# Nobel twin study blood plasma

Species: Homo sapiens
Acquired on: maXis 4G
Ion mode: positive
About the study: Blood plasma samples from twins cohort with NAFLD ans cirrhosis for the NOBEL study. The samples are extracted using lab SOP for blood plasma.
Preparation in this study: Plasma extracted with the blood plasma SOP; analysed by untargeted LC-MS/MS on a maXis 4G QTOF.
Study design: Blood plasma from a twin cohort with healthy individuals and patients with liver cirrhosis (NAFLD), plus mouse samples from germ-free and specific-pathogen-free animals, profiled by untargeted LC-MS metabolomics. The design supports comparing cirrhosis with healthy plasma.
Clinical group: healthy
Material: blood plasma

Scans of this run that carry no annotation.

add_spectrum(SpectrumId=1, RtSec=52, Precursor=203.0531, peak_list=[(83.0222, 6), (84.9594, 19), (86.0962, 16), (112.9545, 5), (113.9637, 10), (125.9872, 8), (136.9534, 19), (141.9580, 26), (158.1188, 11), (159.9704, 27), (160.9695, 7), (160.9948, 5), (161.0121, 8), (203.0527, 100)])

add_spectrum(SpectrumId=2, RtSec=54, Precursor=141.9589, peak_list=[(83.0172, 74), (84.9613, 54), (97.9573, 100), (102.9713, 64), (112.9548, 90), (113.9629, 72), (125.0604, 56), (128.9964, 69), (140.0406, 90), (141.9564, 69)])

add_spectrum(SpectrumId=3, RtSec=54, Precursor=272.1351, peak_list=[(144.9603, 13), (149.0680, 14), (154.0857, 15), (166.0986, 17), (188.0095, 17), (203.0064, 15), (212.0781, 21), (212.1043, 96), (213.1068, 36), (215.0436, 20), (220.8836, 15), (229.1235, 28), (231.1366, 13), (272.1391, 100)])

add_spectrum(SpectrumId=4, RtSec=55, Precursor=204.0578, peak_list=[(84.9594, 100), (86.0957, 46), (90.9430, 26), (113.0223, 25), (125.0929, 27), (145.0140, 44), (151.1254, 25), (158.9761, 27), (161.0108, 23), (164.0334, 23), (176.9352, 28), (181.0389, 53), (187.1151, 25), (204.0563, 40)])

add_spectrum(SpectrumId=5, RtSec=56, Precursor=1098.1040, peak_list=[(160.0753, 100), (161.0792, 14), (175.0467, 5), (177.1046, 65), (178.0872, 4), (178.1044, 7), (203.0500, 5), (269.9717, 4), (401.0274, 4), (673.0623, 4), (921.9366, 4), (922.0206, 13), (943.9745, 17), (944.9894, 7)])

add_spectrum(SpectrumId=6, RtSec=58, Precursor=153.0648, peak_list=[(79.0027, 7), (93.0319, 10), (106.0678, 11), (106.9912, 7), (111.0486, 8), (124.0721, 16), (125.0587, 9), (126.9277, 8), (134.9426, 8), (135.0287, 9), (136.0402, 15), (136.0784, 10), (142.0145, 13), (153.0641, 100)])

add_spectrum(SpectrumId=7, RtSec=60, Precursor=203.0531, peak_list=[(97.9688, 12), (113.9639, 18), (118.9464, 15), (131.9744, 14), (141.9605, 59), (142.9749, 18), (143.0167, 13), (148.9689, 15), (159.9671, 50), (163.0331, 26), (178.9710, 17), (179.0012, 16), (185.0117, 11), (203.0534, 100)])

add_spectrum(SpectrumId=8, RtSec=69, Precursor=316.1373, peak_list=[(97.8587, 5), (120.0818, 13), (136.0736, 5), (143.0337, 27), (154.0992, 5), (166.0828, 21), (188.0724, 7), (190.0548, 4), (196.0950, 90), (197.0948, 10), (214.0703, 5), (257.2543, 4), (307.0838, 5), (316.1391, 100)])

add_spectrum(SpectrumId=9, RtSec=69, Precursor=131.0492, peak_list=[(86.0967, 23), (103.0539, 100), (104.0609, 6), (131.0483, 36)])

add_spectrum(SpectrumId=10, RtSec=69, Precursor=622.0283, peak_list=[(212.9152, 4), (227.9295, 4), (229.9276, 4), (290.9260, 4), (292.9224, 3), (309.9529, 4), (311.9410, 4), (332.9462, 3), (455.9887, 4), (457.9796, 3), (475.9986, 7), (477.9783, 4), (540.0111, 10), (622.0307, 100)])

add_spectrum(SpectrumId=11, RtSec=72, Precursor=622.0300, peak_list=[(227.9246, 3), (247.9331, 4), (248.9205, 5), (248.9823, 3), (267.9449, 3), (289.9397, 3), (329.9581, 6), (331.9625, 3), (351.9544, 4), (373.9609, 4), (457.1790, 3), (475.9957, 3), (540.0078, 11), (622.0289, 100)])

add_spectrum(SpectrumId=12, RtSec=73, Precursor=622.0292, peak_list=[(224.9279, 3), (225.9244, 3), (228.9106, 5), (248.9154, 4), (270.9838, 5), (287.9447, 4), (309.9482, 5), (311.9504, 4), (329.9546, 4), (331.9557, 6), (355.9700, 4), (475.9925, 6), (540.0091, 15), (622.0306, 100)])

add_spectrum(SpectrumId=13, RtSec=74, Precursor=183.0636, peak_list=[(84.9473, 13), (84.9593, 10), (97.9689, 41), (100.0718, 10), (106.0241, 15), (113.9633, 46), (122.0576, 52), (125.0243, 15), (131.9737, 13), (141.9605, 100), (154.9996, 11), (159.9704, 98), (160.9751, 14), (177.9754, 16)])

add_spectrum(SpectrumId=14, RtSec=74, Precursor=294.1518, peak_list=[(97.0619, 18), (120.0722, 31), (130.0460, 29), (132.0998, 33), (136.0728, 17), (138.0798, 17), (147.0703, 29), (147.1231, 23), (166.0854, 20), (174.1142, 18), (258.1321, 22), (263.2397, 17), (264.2420, 18), (294.1484, 100)])

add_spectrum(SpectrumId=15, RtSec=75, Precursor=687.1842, peak_list=[(189.0401, 100), (190.0439, 8), (207.0478, 15), (355.0899, 40), (356.0974, 13)])

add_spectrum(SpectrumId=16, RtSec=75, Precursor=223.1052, peak_list=[(81.9616, 6), (85.0663, 7), (87.0425, 6), (113.9636, 6), (131.8899, 9), (139.9731, 10), (166.0937, 7), (167.0559, 12), (177.1028, 7), (178.0826, 8), (183.0334, 7), (184.9849, 7), (206.0327, 7), (223.1048, 100)])

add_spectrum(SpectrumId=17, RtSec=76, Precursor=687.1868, peak_list=[(189.0001, 3), (189.0396, 100), (190.0404, 7), (207.0486, 19), (355.0906, 53), (356.0935, 7)])

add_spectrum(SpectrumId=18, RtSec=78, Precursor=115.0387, peak_list=[(87.0430, 33), (90.9437, 11), (97.0617, 10), (100.9427, 6), (108.9580, 5), (115.0384, 100)])

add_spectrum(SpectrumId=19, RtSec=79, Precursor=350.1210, peak_list=[(120.0836, 11), (141.1847, 10), (149.9581, 10), (162.0960, 9), (180.0066, 9), (200.9895, 11), (201.0599, 15), (207.0138, 10), (218.9706, 11), (236.9848, 10), (248.9764, 17), (328.7456, 9), (330.0077, 10), (350.1251, 100)])

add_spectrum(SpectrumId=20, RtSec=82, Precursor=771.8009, peak_list=[(110.0697, 10), (175.0922, 7), (200.0514, 8), (217.0814, 11), (245.0810, 10), (253.0915, 14), (320.0448, 7), (396.1473, 10), (405.1534, 9), (410.0041, 7), (468.1713, 8), (587.1979, 7), (673.1818, 9), (771.7994, 100)])

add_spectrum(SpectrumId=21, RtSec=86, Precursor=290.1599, peak_list=[(85.0286, 42), (93.9229, 9), (101.0607, 9), (129.0575, 17), (162.0206, 11), (181.9858, 11), (210.1179, 9), (211.0942, 9), (213.0761, 10), (231.0876, 14), (262.1357, 8), (275.0600, 9), (288.1523, 8), (290.1629, 100)])

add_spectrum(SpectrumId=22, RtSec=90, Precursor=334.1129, peak_list=[(84.0835, 5), (117.0690, 5), (130.0619, 7), (143.0726, 6), (146.0588, 56), (158.8917, 6), (159.0885, 5), (177.1055, 6), (188.0701, 100), (201.9954, 6), (202.0686, 9), (205.0996, 55), (260.0597, 5), (282.1294, 6)])

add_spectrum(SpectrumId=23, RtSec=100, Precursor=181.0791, peak_list=[(97.9679, 19), (123.0398, 13), (126.0438, 16), (135.0632, 28), (137.0483, 14), (138.0668, 58), (141.9590, 83), (154.0805, 16), (159.9669, 45), (163.0615, 23), (164.0669, 21), (165.0952, 22), (169.0691, 16), (181.0762, 100)])

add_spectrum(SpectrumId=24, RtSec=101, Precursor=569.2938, peak_list=[(84.0809, 11), (129.1016, 43), (130.0855, 10), (130.1057, 4), (181.0970, 6), (195.1168, 6), (200.1449, 5), (205.0973, 5), (241.1183, 12), (412.2246, 8), (422.2024, 14), (440.2157, 38), (441.2195, 8), (569.2939, 100)])

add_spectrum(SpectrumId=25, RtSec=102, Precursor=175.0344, peak_list=[(97.9929, 4), (110.0973, 4), (114.0899, 13), (128.0504, 100), (139.0726, 7), (146.0606, 100), (147.0649, 9), (152.0763, 6), (154.0601, 4), (156.0442, 31), (156.0759, 6), (156.0995, 10), (164.0339, 6), (175.0348, 57)])

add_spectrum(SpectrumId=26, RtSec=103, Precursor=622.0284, peak_list=[(120.0804, 5), (167.9404, 4), (243.9393, 5), (247.1512, 4), (269.1275, 4), (290.9355, 4), (295.1302, 6), (331.9533, 4), (351.9565, 4), (455.9860, 5), (456.2189, 4), (540.0079, 17), (558.0287, 4), (622.0294, 100)])

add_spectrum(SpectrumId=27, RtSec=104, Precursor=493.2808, peak_list=[(146.0586, 47), (188.0710, 100), (215.1453, 22), (227.1154, 29), (228.1379, 22), (229.1551, 40), (232.9278, 22), (235.0513, 23), (247.1475, 39), (317.0965, 22), (323.0061, 21), (335.1063, 27), (364.1535, 22), (473.1056, 30)])

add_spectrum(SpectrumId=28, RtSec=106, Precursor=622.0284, peak_list=[(227.9264, 9), (228.9118, 7), (235.0921, 6), (247.9336, 10), (269.9363, 15), (287.9488, 8), (331.9561, 11), (336.9482, 6), (393.9699, 12), (455.9820, 9), (477.9943, 12), (540.0043, 18), (558.0148, 15), (622.0287, 100)])

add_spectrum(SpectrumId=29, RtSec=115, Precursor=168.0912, peak_list=[(83.0908, 11), (84.9596, 35), (121.0527, 28), (121.0989, 18), (123.0929, 11), (125.0917, 16), (125.9895, 10), (132.1061, 11), (147.0384, 11), (148.0683, 11), (149.0209, 10), (150.1238, 25), (158.0470, 13), (168.0917, 100)])

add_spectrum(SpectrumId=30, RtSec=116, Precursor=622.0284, peak_list=[(226.9189, 5), (227.9227, 4), (229.9213, 4), (254.9239, 4), (269.9364, 4), (285.9511, 4), (289.9360, 5), (331.9503, 5), (455.9807, 4), (477.9852, 6), (481.0762, 5), (540.0038, 12), (558.0250, 4), (622.0311, 100)])

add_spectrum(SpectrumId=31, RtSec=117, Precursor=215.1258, peak_list=[(95.0838, 8), (96.0531, 7), (109.1020, 10), (123.0812, 7), (130.9697, 8), (136.9051, 6), (156.0699, 8), (173.0819, 8), (195.9608, 6), (196.9933, 6), (197.1116, 9), (198.0172, 9), (198.0571, 6), (215.1262, 100)])

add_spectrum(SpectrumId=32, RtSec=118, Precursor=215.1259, peak_list=[(113.9630, 7), (119.0929, 7), (127.0915, 7), (153.0727, 6), (157.0891, 11), (158.0941, 8), (159.1445, 9), (167.0815, 7), (170.0596, 6), (170.0793, 13), (173.0806, 10), (173.1214, 8), (176.9775, 7), (215.1265, 100)])

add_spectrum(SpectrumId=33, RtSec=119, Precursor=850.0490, peak_list=[(227.9210, 8), (228.9126, 12), (232.9829, 40), (233.9969, 8), (438.0289, 8), (438.9962, 8), (442.9787, 22), (563.9787, 7), (655.9731, 7), (785.4059, 8), (807.9975, 100), (809.0031, 28), (810.0058, 8), (850.0447, 13)])

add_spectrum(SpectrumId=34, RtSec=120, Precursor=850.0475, peak_list=[(161.0323, 8), (162.9616, 7), (232.9839, 49), (234.9791, 7), (236.9595, 10), (248.9126, 9), (299.9413, 8), (339.9390, 10), (543.9612, 12), (675.9754, 16), (678.9821, 8), (808.0007, 100), (809.0027, 19), (810.0148, 11)])

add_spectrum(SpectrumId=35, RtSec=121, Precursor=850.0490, peak_list=[(191.9653, 6), (202.0121, 6), (232.9854, 6), (245.1851, 7), (301.1391, 6), (359.9410, 7), (413.0684, 8), (442.9816, 7), (543.9588, 8), (556.6835, 7), (675.9865, 8), (807.9963, 100), (809.0093, 24), (850.0606, 14)])

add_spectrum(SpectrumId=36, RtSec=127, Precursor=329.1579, peak_list=[(86.0984, 8), (123.0849, 9), (152.0809, 10), (169.0893, 14), (183.0613, 13), (185.0637, 8), (207.1298, 10), (215.0769, 10), (255.1136, 9), (258.1242, 8), (275.0762, 8), (324.9979, 10), (327.1821, 16), (329.1573, 100)])

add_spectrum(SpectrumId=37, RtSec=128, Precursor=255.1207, peak_list=[(83.0097, 2), (123.0402, 12), (132.0442, 1), (137.0497, 2), (137.0663, 2), (141.0196, 1), (152.0586, 2), (170.9722, 1), (181.0849, 29), (195.1042, 3), (216.9748, 2), (237.0709, 1), (237.1103, 2), (255.1209, 100)])

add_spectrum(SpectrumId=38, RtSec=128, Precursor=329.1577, peak_list=[(83.0863, 9), (137.0581, 10), (183.0607, 14), (195.0967, 8), (197.0798, 15), (199.0926, 11), (209.0364, 9), (210.0911, 12), (227.1777, 9), (255.1160, 14), (265.2582, 9), (273.0454, 10), (327.1930, 19), (329.1556, 100)])

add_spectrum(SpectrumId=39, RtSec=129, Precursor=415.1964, peak_list=[(86.0971, 30), (87.1007, 20), (130.0644, 44), (132.1028, 67), (169.0786, 31), (182.0546, 20), (200.1398, 19), (219.1334, 100), (240.1382, 21), (324.1468, 38), (335.7173, 22), (406.1863, 27), (413.2001, 19), (415.2002, 30)])

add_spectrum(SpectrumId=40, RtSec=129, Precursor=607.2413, peak_list=[(186.0364, 19), (244.1401, 19), (301.0750, 59), (323.0592, 28), (325.1637, 36), (327.1429, 31), (327.1790, 67), (328.1753, 39), (329.1584, 100), (330.1664, 46), (494.6047, 24), (543.2916, 23), (603.6708, 20), (605.0997, 20)])

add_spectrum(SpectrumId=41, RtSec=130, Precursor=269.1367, peak_list=[(93.0689, 10), (122.0354, 10), (123.0406, 21), (124.0412, 11), (135.1067, 10), (151.0339, 9), (181.0842, 57), (191.1133, 15), (209.0323, 13), (210.1128, 10), (218.1011, 11), (226.9987, 11), (250.2293, 11), (269.1349, 100)])

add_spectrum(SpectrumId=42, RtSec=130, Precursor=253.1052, peak_list=[(131.0110, 12), (140.0914, 12), (143.0927, 14), (163.1172, 15), (179.0691, 100), (180.0746, 13), (187.0181, 12), (195.1055, 12), (212.0034, 17), (217.1262, 15), (223.0697, 12), (227.9070, 14), (229.0399, 15), (232.0518, 11)])

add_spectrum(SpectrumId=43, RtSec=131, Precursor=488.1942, peak_list=[(188.1304, 6), (210.1089, 100), (211.1111, 12), (226.0780, 5), (229.1558, 4), (244.0891, 4), (255.1287, 3), (262.0974, 4), (301.0750, 40), (301.1271, 4), (302.0781, 7), (385.1154, 4), (414.1654, 4), (486.1980, 4)])

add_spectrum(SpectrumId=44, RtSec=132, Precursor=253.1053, peak_list=[(94.0622, 16), (98.9736, 14), (104.9696, 11), (109.0285, 12), (165.0890, 15), (166.0601, 14), (179.0701, 71), (195.1047, 13), (207.1571, 13), (207.9979, 13), (218.0802, 12), (235.0124, 18), (236.1057, 15), (253.1045, 100)])

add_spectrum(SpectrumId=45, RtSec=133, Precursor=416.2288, peak_list=[(123.1155, 30), (133.0846, 14), (145.0484, 15), (177.1116, 6), (202.1081, 86), (210.1118, 7), (216.1221, 9), (226.0713, 6), (227.0873, 7), (228.1262, 8), (232.0996, 7), (244.0823, 7), (262.0980, 10), (416.2286, 100)])

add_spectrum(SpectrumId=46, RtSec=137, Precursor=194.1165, peak_list=[(102.9493, 6), (113.0537, 6), (114.9478, 5), (117.9667, 7), (120.0859, 7), (128.9895, 7), (134.9645, 5), (137.0992, 8), (153.0902, 9), (165.1104, 8), (178.0310, 6), (183.0586, 6), (190.0384, 5), (194.1169, 100)])

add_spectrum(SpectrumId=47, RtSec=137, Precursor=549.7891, peak_list=[(86.0946, 27), (110.0669, 35), (120.0830, 23), (133.9737, 28), (136.9713, 24), (250.9797, 23), (270.1042, 32), (273.1655, 26), (421.1606, 24), (477.4938, 27), (498.4988, 29), (510.0243, 33), (526.9956, 100), (549.7944, 62)])

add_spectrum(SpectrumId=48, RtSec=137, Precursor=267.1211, peak_list=[(117.0577, 21), (123.0431, 10), (141.0264, 9), (143.0725, 59), (145.0528, 18), (147.9677, 10), (169.0551, 22), (209.1176, 26), (223.9716, 100), (224.9728, 14), (225.9694, 91), (226.9760, 16), (249.0995, 9), (267.1201, 22)])

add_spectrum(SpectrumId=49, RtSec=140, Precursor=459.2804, peak_list=[(89.0605, 100), (133.0875, 63), (157.0888, 21), (177.1124, 35), (194.1088, 29), (212.1312, 20), (247.1011, 18), (271.1127, 23), (309.1945, 25), (335.1718, 19), (402.0193, 17), (412.2561, 18), (441.7843, 21), (459.2806, 77)])

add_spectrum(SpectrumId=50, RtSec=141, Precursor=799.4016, peak_list=[(86.9275, 15), (154.0856, 14), (199.1086, 25), (222.1463, 15), (227.1060, 60), (243.1364, 16), (358.1996, 61), (359.1956, 15), (522.2742, 16), (584.2896, 19), (790.8818, 18), (795.5444, 15), (796.3392, 15), (799.3995, 100)])

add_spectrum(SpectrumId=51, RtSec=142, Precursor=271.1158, peak_list=[(102.0537, 56), (110.0693, 34), (148.0932, 35), (191.0667, 35), (194.9107, 33), (195.0991, 45), (197.0816, 49), (200.0681, 34), (211.0960, 33), (215.0896, 42), (227.1233, 34), (229.0472, 34), (230.1457, 40), (269.1435, 100)])

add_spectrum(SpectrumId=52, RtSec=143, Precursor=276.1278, peak_list=[(117.0623, 6), (121.1042, 6), (122.9654, 6), (132.9620, 6), (154.1329, 6), (181.9184, 6), (208.0663, 9), (220.0557, 6), (230.1252, 11), (243.1154, 6), (245.0479, 6), (255.0402, 6), (258.1132, 11), (276.1273, 100)])

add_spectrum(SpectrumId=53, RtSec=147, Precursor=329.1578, peak_list=[(109.0287, 16), (115.0847, 17), (120.0838, 17), (123.0405, 21), (181.0817, 25), (195.0968, 20), (220.0342, 16), (255.0964, 25), (255.1191, 32), (287.0998, 19), (291.1574, 29), (327.1337, 19), (327.1675, 17), (329.1586, 100)])

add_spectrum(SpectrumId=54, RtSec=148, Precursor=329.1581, peak_list=[(110.0701, 15), (120.0839, 15), (171.0929, 15), (195.1072, 20), (205.0670, 16), (206.9786, 15), (226.1368, 18), (237.0549, 14), (247.0893, 14), (251.1273, 17), (255.1183, 19), (282.1227, 14), (327.1502, 30), (329.1552, 100)])

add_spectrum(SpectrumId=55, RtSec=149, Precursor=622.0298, peak_list=[(125.9910, 3), (229.9212, 4), (245.9388, 6), (267.9386, 3), (269.9359, 4), (289.9376, 3), (319.9956, 3), (413.9687, 4), (475.9903, 4), (539.9982, 10), (540.9374, 3), (558.0156, 5), (572.6511, 4), (622.0313, 100)])

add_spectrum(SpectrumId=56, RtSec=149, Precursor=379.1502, peak_list=[(111.0933, 10), (129.9901, 10), (160.0706, 10), (164.1197, 14), (182.0795, 23), (259.1061, 13), (289.1208, 14), (319.1312, 12), (334.1541, 10), (345.0106, 9), (372.7128, 20), (377.0311, 13), (377.2284, 11), (379.1504, 100)])

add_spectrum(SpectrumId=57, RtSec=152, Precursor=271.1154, peak_list=[(97.0676, 5), (107.0873, 4), (123.0423, 4), (132.0422, 4), (141.0204, 4), (153.0923, 9), (197.0772, 28), (213.1176, 5), (222.0582, 4), (227.0213, 5), (232.0323, 4), (250.0979, 4), (259.0621, 4), (271.1180, 100)])

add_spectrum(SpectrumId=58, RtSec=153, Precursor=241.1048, peak_list=[(109.0663, 7), (120.0123, 9), (141.9555, 6), (155.9973, 8), (159.9680, 6), (160.9112, 6), (176.0426, 8), (183.0692, 7), (183.9362, 8), (184.1083, 7), (185.9869, 14), (200.9156, 7), (207.1008, 8), (241.1068, 100)])

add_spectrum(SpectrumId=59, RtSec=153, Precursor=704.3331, peak_list=[(161.1309, 21), (169.1331, 23), (173.1287, 15), (204.0837, 27), (273.2175, 16), (353.1789, 33), (354.1909, 15), (412.3177, 21), (430.3260, 26), (510.2878, 24), (511.3003, 20), (588.3617, 15), (701.3749, 16), (704.3269, 100)])

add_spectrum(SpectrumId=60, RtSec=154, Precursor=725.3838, peak_list=[(86.0982, 4), (130.0665, 4), (159.0921, 7), (173.1273, 4), (211.1211, 4), (225.1691, 6), (239.1143, 3), (515.7472, 3), (524.2541, 5), (560.2769, 3), (617.3694, 4), (645.3607, 6), (659.8357, 6), (725.3835, 100)])
